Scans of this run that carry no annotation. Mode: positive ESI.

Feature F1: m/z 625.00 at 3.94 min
619.4151:41 521.2573:31 507.3155:35 465.1738:34 461.1967:17 447.1827:16 395.2155:27 347.1682:19 320.2219:33 259.1522:16 216.0664:68 192.1024:19 184.0748:24 177.0907:19 136.0769:16 135.0807:25 123.0823:33 115.0546:22 112.1123:100 109.0677:21 105.0704:16 91.0545:49

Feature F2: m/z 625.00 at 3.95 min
619.4158:36 521.2584:42 507.3150:41 495.2424:17 465.1743:59 447.1789:17 395.2164:22 347.1678:24 320.2219:36 259.1505:17 216.0663:83 184.0742:35 177.0916:21 170.1173:17 135.0818:35 123.0816:36 120.0809:19 115.0539:19 112.1125:100 109.1013:18 104.1071:18 91.0547:40

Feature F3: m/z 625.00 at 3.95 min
619.4154:34 521.2567:46 507.3150:50 495.2423:21 465.1735:78 440.2059:18 395.2154:18 391.1956:18 347.1684:27 333.1886:22 320.2217:51 216.0659:70 184.0747:49 177.0932:23 135.0814:36 123.0820:34 120.0805:20 115.0549:21 112.1125:100 109.1007:18 104.1074:25 91.0545:32

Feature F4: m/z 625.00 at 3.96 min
619.4142:37 521.2574:48 507.3146:64 495.2415:25 465.1737:75 440.2055:18 395.2149:19 391.1938:20 347.1679:30 333.1891:28 320.2216:79 216.0663:47 184.0740:54 177.0931:23 135.0816:35 123.0810:31 120.0811:20 115.0545:22 112.1123:100 110.0969:24 104.1069:26 91.0543:31

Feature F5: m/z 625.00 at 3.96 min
619.4150:39 521.2573:31 507.3147:76 495.2395:23 465.1735:39 391.1948:23 347.1678:27 333.1888:30 321.2245:23 320.2216:100 238.1443:21 216.0669:25 184.0741:37 177.0925:22 135.0817:29 123.0819:29 120.0808:21 115.0545:19 112.1124:91 110.0966:27 104.1075:19 91.0546:26

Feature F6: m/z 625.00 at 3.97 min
619.4151:37 521.2565:18 508.3170:24 507.3153:85 495.2419:28 465.1755:19 395.2166:19 391.1946:21 347.1681:31 333.1878:33 321.2238:20 320.2220:100 184.0739:23 177.0900:19 135.0816:27 123.0815:29 120.0806:20 115.0544:20 112.1123:87 110.0965:25 109.0689:20 91.0541:25

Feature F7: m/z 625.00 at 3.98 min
619.4155:34 513.2256:19 508.3172:21 507.3144:87 495.2407:33 395.2153:23 391.1926:21 347.1682:43 333.1883:33 320.2219:74 308.2218:24 192.1746:19 184.0740:18 177.0907:21 135.0809:26 123.0820:34 120.0810:18 115.0545:22 112.1122:100 110.0968:25 109.0680:19 91.0545:26

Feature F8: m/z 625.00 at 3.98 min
619.4148:26 513.2236:24 508.3188:18 507.3151:75 495.2411:41 481.2624:34 395.2152:23 391.1938:22 347.1683:52 333.1891:35 320.2220:43 308.2218:27 192.1751:20 177.0912:26 135.0811:23 123.0817:30 120.0810:18 115.0546:18 112.1125:100 110.0968:23 109.0678:18 91.0546:22

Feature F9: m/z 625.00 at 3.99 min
619.4145:23 513.2244:23 507.3145:58 495.2418:59 482.2636:19 481.2617:85 395.2139:25 391.1942:25 347.1684:59 333.1886:41 320.2218:23 308.2220:27 216.0667:24 192.1744:17 177.0915:21 135.0810:21 123.0816:29 115.0547:17 112.1123:100 110.0967:21 109.0672:18 91.0543:22

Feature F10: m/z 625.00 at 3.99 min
619.4153:13 508.3166:9 507.3151:31 497.2366:10 496.2444:9 495.2414:42 482.2648:22 481.2618:100 395.2137:14 391.1939:13 347.1685:26 333.1889:29 320.2215:9 308.2212:12 216.0658:14 135.0815:9 123.0816:15 120.0808:10 115.0541:11 112.1121:53 110.0965:9 91.0543:13

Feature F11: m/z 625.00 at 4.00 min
619.4150:9 508.3176:5 507.3148:21 497.2372:9 496.2459:5 495.2415:26 482.2649:22 481.2618:100 395.2161:7 391.1947:7 347.1683:10 333.1888:18 216.0660:7 177.0929:6 159.0804:5 135.0804:6 123.0813:8 120.0812:6 115.0546:7 112.1123:28 109.0702:7 91.0544:7

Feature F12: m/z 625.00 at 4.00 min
619.4159:8 508.3177:5 507.3150:21 497.2369:8 496.2443:4 495.2408:17 483.2677:4 482.2654:22 481.2619:100 391.1935:5 347.1685:5 333.1883:10 177.0934:4 159.0804:4 135.0811:5 133.0859:5 123.0817:5 120.0803:4 115.0544:5 112.1124:18 109.0687:4 91.0544:6

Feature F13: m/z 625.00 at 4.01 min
619.4157:7 508.3181:5 507.3148:20 497.2365:8 496.2453:3 495.2414:13 483.2668:4 482.2650:21 481.4838:3 481.2617:100 391.1950:3 363.1998:4 347.1681:3 333.1881:5 159.0803:3 135.0822:4 133.0865:4 123.0820:4 120.0809:3 115.0544:4 112.1123:14 91.0545:4

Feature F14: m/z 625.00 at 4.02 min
619.4158:7 508.3184:4 507.3157:15 497.2367:8 496.2468:2 495.2418:11 483.2678:4 482.2657:21 481.4845:3 481.2623:100 459.2817:3 391.1936:3 363.1997:4 347.1658:3 333.1881:3 135.0817:3 133.0871:5 123.0816:4 120.0810:3 115.0549:4 112.1123:12 91.0543:4

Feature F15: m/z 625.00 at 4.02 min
619.4149:7 508.3168:3 507.3153:12 497.2360:8 495.2414:10 483.2668:4 482.2654:21 481.4842:3 481.2620:100 459.2785:2 391.1938:3 377.2126:3 363.1985:3 347.1689:2 177.0934:3 135.0815:3 133.0870:5 123.0817:3 120.0814:2 115.0544:3 112.1124:12 91.0542:3

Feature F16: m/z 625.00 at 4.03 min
620.4174:2 619.4164:7 508.3172:3 507.3157:11 497.2364:8 495.2418:9 483.2677:4 482.2658:20 481.4846:3 481.2624:100 459.2806:3 391.1950:4 377.2153:3 363.1994:2 347.1682:3 135.0811:3 133.0872:5 123.0818:3 120.0815:2 115.0546:3 112.1126:12 91.0547:3

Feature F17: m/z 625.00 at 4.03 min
619.4154:7 508.3184:3 507.3151:10 497.2367:8 495.2414:8 483.2679:4 482.2657:21 481.4844:3 481.2622:100 459.2794:3 391.1940:5 377.2150:2 347.1691:3 333.1889:3 194.0960:3 135.0817:3 133.0875:4 123.0818:3 120.0805:2 115.0545:2 112.1126:12 91.0544:3

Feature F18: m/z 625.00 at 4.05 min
619.4153:5 507.3146:6 498.2394:3 497.2358:12 495.2413:8 483.2579:2 482.2661:21 481.2624:100 459.2794:4 391.1940:2 377.2146:3 194.0976:3 177.1088:3 135.0820:2 133.0868:7 123.0815:2 112.1123:8 89.0601:3

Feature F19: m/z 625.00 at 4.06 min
619.4152:6 508.3171:4 507.3151:14 497.2362:8 496.2451:3 495.2416:13 483.2678:4 482.2654:20 481.4843:3 481.2622:100 459.2788:3 336.2247:2 177.0932:2 135.0818:4 133.0864:4 123.0822:3 122.0966:2 120.0815:2 112.1125:12 91.0546:3

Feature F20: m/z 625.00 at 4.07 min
620.4186:5 619.4157:17 508.3174:9 507.3157:37 497.2379:9 495.2421:18 483.2680:5 482.2658:21 481.2625:100 336.2251:8 189.0886:4 177.0933:6 147.0810:4 135.0816:9 133.0876:5 123.0814:7 122.0969:5 120.0805:5 115.0548:5 112.1126:30 105.0702:4 91.0546:7

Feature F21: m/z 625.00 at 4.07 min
620.4189:15 619.4154:46 508.3183:21 507.3148:82 495.2421:24 482.2649:22 481.2623:100 336.2260:33 189.0883:12 177.0909:14 174.0914:11 147.0797:11 136.0769:12 135.0816:26 123.0820:23 122.0962:12 120.0811:16 115.0543:16 112.1124:85 107.0843:12 105.0701:12 91.0543:22

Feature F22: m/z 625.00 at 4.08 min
620.4173:16 619.4152:52 565.2825:15 507.3144:54 481.2623:36 336.2254:60 177.0927:22 174.0925:17 147.0790:13 136.0777:14 135.0809:29 134.0964:14 128.0633:14 123.0821:27 122.0959:15 121.0997:13 120.0810:22 115.0536:16 112.1123:100 109.0677:16 105.0704:15 91.0551:28

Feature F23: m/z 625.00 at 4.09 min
620.4191:15 619.4157:48 565.2827:19 507.3144:21 481.2615:13 337.2262:13 336.2255:67 281.1406:13 189.0894:16 177.0927:19 137.0982:13 136.0778:12 135.0819:26 134.0970:15 123.0830:27 122.0966:13 120.0807:21 115.0541:16 114.0917:13 112.1124:100 105.0703:12 91.0546:26

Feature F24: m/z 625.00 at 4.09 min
620.4182:13 619.4149:44 565.2830:22 555.2330:18 337.2265:13 336.2256:56 328.1909:13 189.0895:14 184.0750:14 177.0921:18 159.0836:15 136.0774:15 135.0822:26 128.0630:15 123.0824:28 122.0969:13 120.0814:22 115.0541:18 114.0920:12 112.1123:100 105.0697:13 91.0547:25

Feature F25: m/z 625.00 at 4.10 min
619.4158:41 565.2839:25 555.2342:31 336.2253:34 328.1911:13 189.0905:18 184.0741:15 147.0796:13 136.0782:14 135.0814:28 134.0963:13 128.0640:18 127.0733:13 123.0821:23 122.0974:15 120.0805:23 115.0550:18 112.1124:100 109.0674:14 107.0852:13 105.0703:15 91.0548:30

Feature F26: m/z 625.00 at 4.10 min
620.4197:17 619.4155:51 565.2833:24 556.2371:16 555.2343:47 336.2241:18 189.0912:16 184.0743:16 177.0908:16 147.0799:14 136.0780:14 135.0813:31 128.0634:16 123.0820:24 121.0293:15 120.0810:24 119.0866:15 115.0543:18 112.1123:100 109.0689:16 105.0695:15 91.0547:28

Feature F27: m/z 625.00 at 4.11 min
620.4192:28 619.4156:85 565.2834:29 556.2387:17 555.2352:45 391.1960:15 189.0904:20 184.0747:17 177.0934:21 171.0787:15 135.0817:33 128.0632:17 123.0828:32 122.0972:15 121.0288:19 120.0809:24 119.0854:15 115.0544:22 112.1124:100 107.0850:15 105.0703:17 91.0546:32

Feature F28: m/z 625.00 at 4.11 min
620.4190:30 619.4162:100 565.2842:27 555.2354:22 517.2252:14 475.3261:13 391.1951:17 282.2442:13 189.0902:17 184.0738:14 177.0930:18 136.0779:13 135.0812:27 128.0631:14 123.0809:18 121.0293:20 120.0812:22 115.0545:19 112.1125:81 109.0691:15 105.0704:14 91.0546:22

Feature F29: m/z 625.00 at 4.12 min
620.4183:32 619.4161:100 565.2829:33 517.2259:20 475.3263:21 391.1942:19 189.0900:23 184.0746:17 177.0936:19 171.0809:16 147.0798:15 135.0811:30 128.0632:18 123.0818:24 121.0293:27 120.0810:26 115.0544:24 112.1124:96 109.0685:15 107.0500:14 105.0703:16 91.0548:26

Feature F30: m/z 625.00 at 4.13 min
620.4190:24 619.4160:72 565.2830:42 517.2262:17 475.3256:25 391.1938:18 189.0916:24 184.0741:21 177.0923:19 171.0797:14 159.0810:14 135.0813:33 128.0631:19 123.0811:23 122.0960:14 121.0291:26 120.0807:29 115.0543:24 112.1125:100 107.0498:14 105.0700:16 91.0545:27

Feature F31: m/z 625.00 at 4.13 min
619.4149:37 565.2834:56 524.2848:15 475.3246:28 391.1960:16 277.1060:16 213.0912:15 189.0901:24 184.0743:28 171.0797:17 135.0818:34 128.0626:17 123.0825:25 122.0964:16 121.0290:26 120.0812:27 115.0546:24 112.1124:100 107.0497:16 105.0701:17 104.1079:15 91.0547:27

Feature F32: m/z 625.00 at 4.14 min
565.2835:54 539.2690:17 475.3260:37 277.1062:26 212.1295:17 189.0910:28 184.0740:25 177.0927:19 171.0798:17 147.0806:18 145.0649:16 135.0816:37 130.0512:19 128.0625:21 123.0807:22 121.0290:26 120.0812:27 115.0543:29 112.1125:100 107.0498:17 105.0702:19 91.0548:31

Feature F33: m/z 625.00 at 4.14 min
565.2836:38 553.2551:17 539.2679:22 524.2859:18 475.3249:55 277.1058:26 212.1280:19 189.0907:31 184.0730:22 177.0902:19 171.0799:18 135.0810:40 130.0511:22 128.0623:26 123.0819:28 121.0289:25 120.0807:26 115.0547:28 112.1123:100 107.0499:20 105.0703:18 91.0546:32

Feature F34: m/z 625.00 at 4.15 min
565.2836:19 539.2678:24 524.2805:22 475.3255:63 277.1060:27 212.1284:20 189.0914:30 177.0926:19 171.0808:21 161.0964:17 147.0800:18 135.0814:41 130.0514:26 128.0622:23 123.0817:31 121.0290:29 120.0803:23 115.0546:28 112.1124:100 107.0499:27 105.0699:20 91.0544:35

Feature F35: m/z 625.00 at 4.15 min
539.2672:28 524.2814:26 475.3263:56 473.2289:18 298.1062:24 277.1056:22 213.0916:20 212.1284:28 189.0912:36 171.0803:22 161.0962:20 135.0815:44 130.0508:33 128.0627:27 123.0819:32 121.0293:43 120.0804:19 115.0547:35 112.1124:100 107.0498:28 105.0700:21 91.0547:33

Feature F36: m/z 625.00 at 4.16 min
539.2686:33 525.2870:26 524.2819:23 475.3260:35 473.2286:22 298.1054:35 213.0925:28 212.1290:32 189.0911:41 177.0932:22 171.0810:28 161.0967:22 135.0812:48 130.0503:31 128.0625:30 123.0821:28 121.0291:56 115.0547:35 112.1125:100 107.0499:32 105.0699:21 91.0546:31

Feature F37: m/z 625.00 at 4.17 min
539.2676:47 525.2874:69 524.2798:24 473.2293:18 298.1055:41 213.0927:30 212.1288:32 198.0909:18 189.0905:30 177.0914:20 171.0809:29 135.0815:50 130.0507:36 128.0632:30 123.0818:27 121.0288:62 120.0811:20 115.0544:37 112.1124:100 107.0501:29 105.0701:19 91.0545:28

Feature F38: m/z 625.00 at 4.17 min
539.2678:39 526.2920:22 525.2888:100 524.2850:14 298.1058:19 230.1193:11 213.0918:16 212.1286:16 198.0915:14 189.0905:15 177.0908:11 171.0800:13 135.0814:25 130.0512:18 128.0629:16 123.0818:15 121.0289:32 120.0807:13 115.0551:25 112.1126:57 107.0499:15 91.0549:17

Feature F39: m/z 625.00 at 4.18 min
541.2634:11 540.2729:6 539.2674:25 526.2914:22 525.2884:100 524.2846:9 298.1064:6 230.1181:6 198.0914:8 189.0896:6 177.0920:7 135.0818:12 130.0512:6 128.0627:7 123.0825:8 121.0286:11 120.0808:6 115.0544:12 112.1121:30 107.0496:7 105.0710:6 91.0546:8

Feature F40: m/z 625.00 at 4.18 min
541.2628:10 540.2726:4 539.2677:17 527.2957:5 526.2924:23 525.2885:100 524.2850:8 435.2206:4 391.1948:4 377.2154:3 198.0927:5 177.0902:3 135.0816:7 133.0863:5 128.0631:4 123.0814:5 121.0293:4 120.0811:5 115.0546:7 112.1122:19 107.0497:5 91.0547:5

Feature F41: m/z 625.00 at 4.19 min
541.2628:9 540.2712:3 539.2676:12 527.2952:5 526.2921:22 525.5208:3 525.2887:100 524.2867:6 503.3077:3 435.2207:4 391.1938:4 377.2132:3 277.1068:3 135.0815:5 133.0869:5 123.0822:4 120.0817:4 115.0545:4 112.1126:15 107.0502:4 105.0701:3 91.0547:4

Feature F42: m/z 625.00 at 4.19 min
541.2623:9 540.2708:3 539.2669:11 527.2938:5 526.2919:23 525.5205:3 525.2884:100 524.2849:4 503.3069:3 435.2198:4 391.1941:4 377.2140:4 277.1064:3 135.0812:4 133.0870:5 123.0819:3 120.0808:4 115.0540:3 112.1125:14 107.0497:3 105.0700:2 91.0547:3

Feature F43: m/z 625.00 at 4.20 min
541.2626:10 540.2715:2 539.2684:10 527.2942:4 526.2924:22 525.5206:3 525.2887:100 524.2864:3 503.3062:3 435.2202:4 391.1944:4 377.2148:4 293.1367:3 277.1049:3 135.0815:5 133.0877:5 123.0818:3 120.0809:4 115.0544:3 112.1124:14 105.0703:2 91.0546:3

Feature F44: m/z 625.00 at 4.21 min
542.2653:2 541.2631:10 539.2679:10 527.2936:4 526.2922:23 525.5208:3 525.2887:100 503.3065:3 435.2216:4 391.1945:5 377.2158:4 303.1777:2 293.1379:2 277.1061:3 137.1023:2 135.0818:6 133.0878:5 123.0815:3 120.0810:4 115.0552:2 112.1124:13 91.0545:3

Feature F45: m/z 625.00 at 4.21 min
542.2679:2 541.2628:10 539.2675:7 527.2939:5 526.2924:23 525.5206:3 525.2885:100 503.3066:3 435.2212:3 391.1937:4 377.2148:4 277.1060:3 135.0809:6 133.0875:4 123.0819:3 120.0810:4 112.1125:11 91.0543:2 89.0602:2

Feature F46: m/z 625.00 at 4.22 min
542.2660:3 541.2626:12 539.2678:6 527.2957:4 526.2924:22 525.2889:100 503.3071:4 391.1947:4 377.2151:4 177.1113:2 135.0813:8 133.0868:6 120.0814:2 112.1125:7 89.0602:3

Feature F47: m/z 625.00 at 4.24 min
620.4006:2 550.1868:3 541.2631:10 540.2717:3 539.2684:12 527.2940:4 526.2927:22 525.5210:4 525.2891:100 503.3065:3 435.2219:3 421.1441:3 407.2251:2 391.1952:6 377.2149:6 275.0750:2 136.0818:2 135.0810:15 133.0865:4 120.0814:2 112.1126:9 89.0604:2

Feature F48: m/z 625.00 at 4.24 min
620.3987:5 550.1868:4 541.2629:10 540.2720:4 539.2684:18 527.2936:5 526.2919:23 525.2886:100 459.2138:6 435.2217:6 421.2414:4 421.1444:5 407.2257:6 391.1944:11 377.2155:10 136.0821:5 135.0813:30 133.0887:5 123.0822:5 112.1124:19 107.0500:5 91.0549:4

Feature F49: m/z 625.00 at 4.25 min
620.4000:12 541.2640:11 539.2680:25 526.2922:22 525.2889:100 459.2123:17 435.2205:15 421.2404:16 407.2253:13 391.1956:27 377.2154:25 320.2217:10 276.1960:10 136.0818:13 135.0813:83 123.0825:14 120.0817:10 115.0546:10 112.1123:54 109.0678:9 107.0500:14 91.0545:11

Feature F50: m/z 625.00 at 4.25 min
620.3992:11 609.3103:9 539.2687:12 525.2877:32 459.2136:17 435.2207:16 421.2411:22 391.1945:23 377.2146:28 320.2220:12 276.1958:15 193.0864:10 177.0925:9 142.1231:8 136.0812:13 135.0811:100 123.0818:15 120.0807:10 115.0543:9 112.1123:52 107.0496:17 91.0545:11

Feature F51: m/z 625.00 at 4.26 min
620.3989:10 609.3091:8 525.2867:8 475.3243:9 459.2145:8 435.2207:11 421.2408:18 391.1942:16 377.2151:31 320.2220:11 276.1964:15 193.0856:9 149.0233:7 142.1230:9 136.0823:13 135.0811:100 123.0814:10 120.0809:7 115.0545:7 112.1124:41 107.0497:18 91.0546:8

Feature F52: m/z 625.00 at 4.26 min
620.3995:11 609.3083:8 475.3251:9 435.2218:9 421.2404:10 391.1938:12 378.2207:6 377.2150:28 320.2220:10 276.1961:15 230.1905:6 193.0849:8 177.0923:6 149.0234:11 142.1236:9 136.0824:12 135.0811:100 123.0817:9 120.0804:7 112.1124:40 107.0496:16 91.0548:8

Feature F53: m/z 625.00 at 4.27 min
620.3998:20 609.3096:12 475.3259:11 391.1936:12 377.2144:30 365.1218:12 320.2222:15 276.1961:15 230.1903:8 193.0859:10 149.0239:18 142.1228:9 136.0812:12 135.0813:100 123.0817:12 121.0291:8 120.0806:8 115.0542:8 112.1126:50 107.0498:17 105.0701:8 91.0547:11

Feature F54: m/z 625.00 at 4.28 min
621.4027:13 620.3997:39 609.3098:21 591.2064:17 475.3248:14 391.1939:22 377.2149:35 365.1216:43 320.2218:25 276.1956:16 230.1907:14 193.0847:14 149.0235:32 136.0807:16 135.0812:100 123.0817:20 121.0290:15 120.0804:13 115.0543:13 112.1125:81 107.0501:18 91.0545:17

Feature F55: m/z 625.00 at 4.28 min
621.4023:20 620.3997:66 609.3091:34 591.2054:30 488.3215:21 475.3261:18 391.1947:35 377.2146:46 365.1215:89 320.2228:36 230.1916:21 193.0853:21 177.0914:21 149.0240:51 135.0814:72 123.0823:26 121.0290:21 120.0813:19 115.0543:17 112.1124:100 107.0502:15 91.0546:23

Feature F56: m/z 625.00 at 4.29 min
621.4031:17 620.4002:59 609.3105:37 591.2061:20 488.3205:16 391.1957:34 377.2145:43 366.1263:18 365.1217:100 320.2227:33 254.2124:16 230.1912:19 216.1742:13 193.0842:17 149.0239:48 135.0818:39 123.0823:22 121.0288:18 120.0803:13 115.0544:14 112.1126:84 91.0546:17

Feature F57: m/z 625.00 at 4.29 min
621.4028:14 620.3995:43 609.3085:34 525.1605:13 391.1948:23 377.2145:40 366.1260:16 365.1215:100 320.2220:30 254.2119:14 230.1908:18 216.1752:13 204.9810:12 193.0840:12 177.0904:11 149.0238:46 135.0817:24 123.0821:18 121.0290:18 115.0543:12 112.1125:69 91.0545:15

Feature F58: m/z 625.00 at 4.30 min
621.4046:13 620.3996:42 609.3099:36 525.1589:17 508.2978:15 391.1949:14 377.2151:34 366.1260:17 365.1215:100 358.2591:17 320.2226:33 231.1971:14 230.1911:24 216.1749:17 204.9814:14 184.1335:13 149.0241:47 135.0815:22 123.0818:15 121.0288:18 112.1125:65 91.0543:13

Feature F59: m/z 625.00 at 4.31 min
621.4036:17 620.3999:52 609.3101:22 525.1581:14 508.2992:21 377.2148:20 366.1251:19 365.1216:100 358.2592:23 320.2231:52 271.0618:12 231.1971:22 230.1908:36 216.1755:23 204.9818:13 184.1331:17 149.0238:52 135.0814:23 123.0819:18 121.0290:19 112.1124:66 91.0544:15

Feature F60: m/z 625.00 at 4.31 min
621.4030:18 620.4000:59 609.3104:14 508.2982:21 366.1260:19 365.1215:100 358.2592:21 321.2251:14 320.2225:63 274.2172:12 271.0610:14 231.1970:26 230.1911:44 216.1753:30 184.1337:13 149.0236:38 148.1129:14 135.0817:22 123.0815:16 121.0295:15 112.1122:67 91.0548:16

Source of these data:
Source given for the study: cover crops
Sample: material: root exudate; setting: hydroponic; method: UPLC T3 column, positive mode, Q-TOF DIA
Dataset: CoverCrop RootExudates LCMS/MS DIA
